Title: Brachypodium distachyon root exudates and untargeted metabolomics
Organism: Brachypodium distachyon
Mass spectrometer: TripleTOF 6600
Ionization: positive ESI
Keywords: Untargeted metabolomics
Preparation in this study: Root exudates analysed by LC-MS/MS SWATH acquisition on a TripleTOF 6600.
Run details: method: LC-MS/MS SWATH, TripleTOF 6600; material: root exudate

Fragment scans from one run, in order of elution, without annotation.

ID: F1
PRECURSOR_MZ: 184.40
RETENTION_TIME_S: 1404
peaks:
56.049   63
79.020   159
84.958   83
100.073   48
100.990   76
102.969   126
103.940   80
108.029   129
118.999   146
130.951   215
174.005   1000
175.005   113
179.002   48
181.953   83
END

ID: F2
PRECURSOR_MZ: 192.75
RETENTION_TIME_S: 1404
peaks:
56.049   114
70.065   234
72.936   65
79.020   71
100.075   1000
108.010   64
114.090   289
118.924   93
119.917   86
152.036   139
174.005   87
175.005   88
176.002   118
189.982   225
END

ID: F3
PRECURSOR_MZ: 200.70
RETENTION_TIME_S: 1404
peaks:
56.049   224
57.934   390
70.064   244
72.935   288
79.020   318
100.075   868
101.078   514
119.917   422
120.923   487
135.946   790
137.942   370
163.951   289
197.064   1000
198.058   749
END

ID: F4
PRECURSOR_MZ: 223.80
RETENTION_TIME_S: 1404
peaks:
62.017   104
79.020   143
100.074   122
103.006   1000
105.002   182
127.967   225
128.943   166
130.959   130
142.989   491
146.993   630
174.005   111
174.948   112
196.060   270
205.957   106
END

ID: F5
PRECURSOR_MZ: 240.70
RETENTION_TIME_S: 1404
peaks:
58.065   454
81.069   125
85.971   113
123.115   126
148.961   772
149.962   109
150.958   142
163.984   1000
164.985   153
165.981   198
168.915   114
174.005   106
196.062   365
218.031   459
END

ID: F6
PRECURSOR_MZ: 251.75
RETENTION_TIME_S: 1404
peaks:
100.074   166
119.916   272
134.944   349
153.892   749
155.890   451
168.915   971
170.914   1000
172.911   439
174.005   297
196.061   919
218.030   833
219.031   168
220.028   188
234.008   502
END

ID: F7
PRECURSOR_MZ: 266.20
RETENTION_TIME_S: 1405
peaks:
79.020   162
100.074   202
101.949   438
117.019   130
118.923   405
133.947   473
134.940   255
179.961   272
191.939   137
195.944   217
196.061   1000
196.977   166
249.977   432
251.979   273
END

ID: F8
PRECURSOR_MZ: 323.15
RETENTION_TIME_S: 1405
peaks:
152.943   263
163.984   412
170.914   199
172.911   149
179.961   281
196.062   1000
215.093   167
218.031   370
234.008   379
249.979   296
251.980   355
252.228   171
301.165   216
309.285   255
END

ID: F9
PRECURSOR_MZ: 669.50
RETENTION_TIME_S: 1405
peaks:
196.062   1000
218.039   238
234.015   391
251.981   75
342.260   86
391.115   132
413.085   532
414.086   138
415.083   125
429.063   306
445.033   200
447.033   153
608.140   117
624.116   117
END

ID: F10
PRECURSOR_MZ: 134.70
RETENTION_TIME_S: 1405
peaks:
50.972   378
55.934   120
58.988   1000
62.018   116
62.990   868
72.937   320
74.977   416
75.980   132
81.990   261
82.991   546
84.959   129
85.962   108
101.996   113
116.907   120
END

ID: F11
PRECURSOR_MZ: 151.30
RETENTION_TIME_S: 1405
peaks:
55.934   200
57.934   289
59.929   191
61.010   107
62.989   141
71.928   136
72.936   1000
74.934   111
87.905   166
102.928   205
116.906   132
117.917   88
130.950   78
132.938   80
END

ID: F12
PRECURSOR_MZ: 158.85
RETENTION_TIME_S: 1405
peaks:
56.049   34
56.965   73
57.934   91
58.065   72
59.930   37
61.010   135
62.018   40
62.989   81
63.998   562
79.021   1000
100.075   62
119.918   153
120.923   83
135.947   41
END

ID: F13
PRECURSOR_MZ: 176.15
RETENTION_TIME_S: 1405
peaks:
55.933   108
56.941   115
57.935   128
72.937   165
79.020   325
101.002   1000
101.922   167
101.996   111
102.927   149
118.922   92
121.912   93
132.938   90
134.953   527
135.948   89
END

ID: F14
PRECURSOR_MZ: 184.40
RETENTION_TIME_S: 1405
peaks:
56.048   72
61.012   60
79.020   156
84.959   117
100.074   65
100.988   86
102.969   144
103.940   66
108.027   125
118.999   157
130.951   227
174.005   1000
175.005   162
181.952   69
END

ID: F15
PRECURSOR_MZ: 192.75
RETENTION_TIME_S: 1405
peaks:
56.049   112
70.065   227
72.936   68
79.020   86
87.067   67
100.075   1000
114.090   269
118.923   93
119.917   86
152.035   131
174.005   95
175.006   86
176.001   96
189.982   212
END

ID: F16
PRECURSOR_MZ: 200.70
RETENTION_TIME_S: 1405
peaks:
57.933   556
70.066   284
72.936   321
79.020   404
100.074   969
101.077   606
119.917   549
120.922   599
134.917   238
135.947   916
137.943   338
163.950   272
197.063   1000
198.059   879
END

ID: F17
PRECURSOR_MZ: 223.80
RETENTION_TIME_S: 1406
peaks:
61.010   92
62.017   108
79.020   108
100.073   128
103.005   1000
104.004   139
105.003   141
127.967   285
128.944   118
130.959   174
142.990   485
146.994   525
174.006   90
196.060   314
END

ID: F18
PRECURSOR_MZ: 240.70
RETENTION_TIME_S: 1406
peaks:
58.065   453
81.069   110
85.972   120
123.115   115
148.961   798
149.962   127
150.958   148
163.984   1000
164.986   154
165.981   180
168.915   124
174.005   103
196.061   376
218.030   443
END

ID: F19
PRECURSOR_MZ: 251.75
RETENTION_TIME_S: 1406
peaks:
100.074   173
119.916   313
134.945   377
153.892   719
155.890   434
168.915   910
170.914   1000
172.911   472
174.005   285
196.062   838
218.030   807
219.031   154
220.027   166
234.008   454
END

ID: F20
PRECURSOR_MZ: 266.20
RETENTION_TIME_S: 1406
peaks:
79.021   147
100.074   200
101.949   437
118.923   346
133.946   420
134.941   263
136.953   115
179.961   236
180.980   120
195.945   206
196.061   1000
196.975   153
249.979   395
251.977   288
END

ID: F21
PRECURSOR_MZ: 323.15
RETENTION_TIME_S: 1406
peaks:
112.111   243
152.943   137
163.984   213
179.961   161
196.061   479
218.030   201
234.008   184
249.978   144
251.979   169
252.229   733
253.232   132
301.166   198
309.286   1000
310.289   210
END

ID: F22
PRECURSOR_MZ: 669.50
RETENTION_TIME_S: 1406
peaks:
196.062   1000
218.039   242
225.972   86
234.014   389
326.312   213
391.114   160
413.085   502
414.085   132
415.082   126
429.062   297
445.032   190
447.032   145
608.136   118
624.115   108
END

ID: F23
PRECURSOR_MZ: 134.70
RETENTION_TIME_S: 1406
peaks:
50.972   361
55.934   112
58.988   1000
62.018   117
62.990   871
72.937   321
73.974   118
74.977   409
75.980   137
78.012   98
81.989   230
82.991   521
85.962   102
116.908   132
END

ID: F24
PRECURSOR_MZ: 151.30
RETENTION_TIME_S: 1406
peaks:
55.933   162
57.934   312
59.929   155
61.010   104
62.990   130
71.928   118
72.936   1000
74.934   111
87.905   150
102.928   192
116.907   124
117.916   76
132.938   72
135.027   62
END

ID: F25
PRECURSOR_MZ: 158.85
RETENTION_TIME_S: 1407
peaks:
56.964   80
57.934   92
58.065   61
59.930   43
61.010   161
62.017   67
62.989   57
63.997   618
79.020   1000
81.016   42
100.074   50
119.916   165
120.925   102
135.946   35
END

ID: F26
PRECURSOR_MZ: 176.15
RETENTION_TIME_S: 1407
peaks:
55.934   134
56.941   205
57.933   137
70.064   119
72.936   211
79.019   427
101.001   1000
101.921   205
101.946   83
101.996   82
102.927   193
121.911   93
132.940   146
134.954   779
END

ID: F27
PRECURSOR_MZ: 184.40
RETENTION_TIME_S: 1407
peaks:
56.049   48
70.063   52
79.020   167
84.958   91
100.074   46
100.989   83
102.969   152
103.939   77
108.026   116
118.999   151
130.951   222
174.004   1000
175.004   107
181.951   62
END

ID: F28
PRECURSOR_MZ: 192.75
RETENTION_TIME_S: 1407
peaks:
56.049   109
70.064   235
72.935   60
79.020   73
87.067   60
100.074   1000
108.009   68
114.090   286
118.923   101
119.917   86
152.035   136
174.005   75
176.000   98
189.981   189
END

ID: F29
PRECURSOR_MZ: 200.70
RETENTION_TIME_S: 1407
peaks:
57.934   458
59.930   197
70.063   183
72.936   271
79.020   323
100.075   1000
101.076   566
119.916   312
120.923   445
135.947   771
137.942   363
163.952   202
197.063   925
198.058   815
END

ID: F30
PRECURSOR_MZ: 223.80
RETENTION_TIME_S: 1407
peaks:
61.009   99
62.018   102
79.020   126
100.073   171
103.005   1000
104.007   110
105.001   113
127.967   267
128.944   147
130.959   163
142.989   465
146.995   598
147.993   96
196.059   232
END
